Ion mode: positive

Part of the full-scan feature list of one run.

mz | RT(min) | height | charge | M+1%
145.936 | 6.84 | 1.4e1 | - | -
115.973 | 6.89 | 1.6e1 | - | -
130.014 | 6.91 | 2.0e1 | - | -
112.018 | 6.92 | 3.5e1 | - | -
415.136 | 6.93 | 3.6e1 | - | -
114.975 | 6.93 | 1.5e1 | - | -
410.187 | 6.94 | 2.2e1 | - | -
171.992 | 6.94 | 2.0e1 | - | -
102.020 | 6.94 | 1.5e1 | - | -
113.969 | 6.96 | 6.7e1 | - | -
111.989 | 6.97 | 2.5e1 | - | -
557.136 | 7.00 | 4.5e1 | - | -
558.126 | 7.00 | 1.4e1 | - | -
182.984 | 7.01 | 1.8e1 | - | -
112.021 | 7.03 | 3.3e1 | - | -
154.995 | 7.03 | 1.5e1 | - | -
186.957 | 7.04 | 3.6e1 | - | -
102.017 | 7.07 | 1.9e1 | - | -
158.005 | 7.08 | 3.2e1 | - | -
230.053 | 7.08 | 1.7e1 | - | -
130.011 | 7.09 | 1.5e1 | - | -
549.101 | 7.11 | 2.3e1 | - | -
111.988 | 7.11 | 2.2e1 | - | -
158.000 | 7.12 | 3.2e1 | - | -
346.242 | 7.15 | 6.4e1 | - | -
177.125 | 7.15 | 6.0e1 | - | -
709.319 | 7.15 | 5.0e1 | - | -
167.146 | 7.15 | 3.1e1 | - | -
363.155 | 7.15 | 2.7e1 | - | -
764.239 | 7.15 | 2.0e1 | - | -
111.083 | 7.15 | 1.3e1 | - | -
311.209 | 7.15 | 6.6e1 | - | -
235.163 | 7.15 | 6.1e1 | - | -
159.118 | 7.15 | 5.8e1 | - | -
1092.418 | 7.15 | 4.9e1 | - | -
708.316 | 7.15 | 4.9e1 | - | -
135.121 | 7.15 | 3.7e1 | - | -
107.090 | 7.15 | 1.6e1 | - | -
147.120 | 7.15 | 1.3e1 | - | -
603.379 | 7.16 | 5.5e1 | - | -
